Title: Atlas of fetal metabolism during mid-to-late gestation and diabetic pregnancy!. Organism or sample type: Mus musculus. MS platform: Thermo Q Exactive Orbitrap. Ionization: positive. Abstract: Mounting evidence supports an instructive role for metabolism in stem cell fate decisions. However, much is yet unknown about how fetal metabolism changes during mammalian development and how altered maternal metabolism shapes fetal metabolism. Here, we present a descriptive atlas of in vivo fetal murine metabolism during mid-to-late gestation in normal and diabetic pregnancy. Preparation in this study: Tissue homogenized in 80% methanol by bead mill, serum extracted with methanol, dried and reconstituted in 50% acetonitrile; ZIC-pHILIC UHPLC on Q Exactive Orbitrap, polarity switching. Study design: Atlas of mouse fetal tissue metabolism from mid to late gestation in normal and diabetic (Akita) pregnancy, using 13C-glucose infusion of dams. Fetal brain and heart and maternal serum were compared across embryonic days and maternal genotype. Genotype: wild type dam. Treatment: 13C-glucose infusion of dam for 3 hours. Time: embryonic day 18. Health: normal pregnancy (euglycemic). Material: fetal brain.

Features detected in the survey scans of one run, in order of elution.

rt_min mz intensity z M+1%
1.51 408.366 3.4e5 - -
1.51 482.403 3.2e5 - -
1.51 84.284 3.2e5 - -
1.51 84.620 3.0e5 - -
1.51 338.340 3.0e5 - -
1.51 702.503 2.9e5 - -
1.51 327.335 2.7e5 - -
1.51 86.951 2.6e5 - -
1.51 78.279 2.1e5 - -
1.51 836.609 2.1e5 - -
1.51 452.392 2.1e5 - -
1.51 81.170 2.1e5 - -
1.51 496.418 2.1e5 - -
1.51 351.241 2.0e5 - -
1.56 760.581 1.3e7 1 46
1.56 706.535 6.1e6 1 42
1.56 591.579 2.4e6 1 45
1.56 282.248 1.3e6 - -
1.56 678.503 1.2e6 1 43
1.56 282.298 1.1e6 - -
1.56 593.595 1.1e6 1 37
1.56 756.550 9.8e5 1 42
1.56 247.241 8.6e5 - -
1.56 84.508 6.6e5 - -
1.56 282.303 6.3e5 - -
1.56 312.324 5.3e5 - -
1.56 563.198 5.1e5 - -
1.56 279.158 4.3e5 - -
1.56 325.320 4.1e5 - -
1.56 170.117 3.9e5 - -
1.56 384.770 3.3e5 - -
1.56 281.898 3.2e5 - -
1.56 212.200 3.2e5 - -
1.56 466.174 3.1e5 - -
1.56 78.503 3.0e5 - -
1.56 444.330 3.0e5 - -
1.56 380.335 2.8e5 - -
1.56 718.534 2.7e5 - -
1.56 488.356 2.7e5 - -
1.56 71.085 2.5e5 - -
1.56 304.247 2.3e5 - -
1.56 576.408 2.2e5 - -
1.56 746.602 2.2e5 - -
1.56 396.309 2.1e5 - -
1.56 485.288 2.1e5 - -
1.56 424.361 1.9e5 - -
1.56 364.340 1.9e5 - -
1.61 282.277 5.2e8 1 19
1.61 563.548 2.4e8 1 41
1.61 280.262 1.3e8 1 20
1.61 561.533 4.9e7 1 41
1.61 299.304 2.4e7 1 21
1.61 284.293 1.5e7 1 20
1.61 297.288 1.4e7 1 19
1.61 298.272 6.0e6 1 19
1.61 263.236 4.8e6 1 20
1.61 296.257 4.5e6 1 18
1.61 559.517 3.3e6 1 50
1.61 265.251 2.8e6 1 19
1.61 310.309 2.7e6 1 20
1.61 294.241 1.2e6 - -
1.61 70.569 9.8e5 - -
1.61 245.225 9.2e5 1 16
1.61 198.184 6.3e5 - -
1.61 243.182 5.1e5 - -
1.61 140.885 4.9e5 - -
1.61 323.304 4.5e5 - -
1.61 341.315 4.5e5 - -
1.61 540.551 4.4e5 - -
1.61 394.351 3.9e5 - -
1.61 184.169 3.8e5 - -
1.61 83.085 3.8e5 - -
1.61 703.572 3.8e5 1 42
1.61 350.325 3.7e5 - -
1.61 564.706 3.5e5 - -
1.61 526.429 3.5e5 - -
1.61 347.289 3.4e5 - -
1.61 72.044 3.3e5 - -
1.61 404.217 3.2e5 - -
1.61 387.191 3.0e5 - -
1.61 619.610 2.7e5 - -
1.61 438.377 2.6e5 - -
1.61 621.626 2.3e5 - -
1.61 196.169 2.3e5 - -
1.61 149.023 2.1e5 - -
1.61 563.906 2.1e5 - -
1.61 91.286 2.1e5 - -
1.61 793.553 2.1e5 - -
1.61 532.383 2.0e5 - -
1.61 70.820 2.0e5 - -
1.61 240.231 2.0e5 - -
1.61 391.282 2.0e5 - -
1.61 739.576 1.9e5 - -
1.61 400.304 1.8e5 - -
1.61 118.065 1.7e5 - -
1.66 537.533 2.8e7 1 38
1.66 256.262 2.5e7 1 18
1.66 278.247 4.9e6 1 19
1.66 404.205 3.6e6 1 27
1.66 535.517 2.9e6 1 38
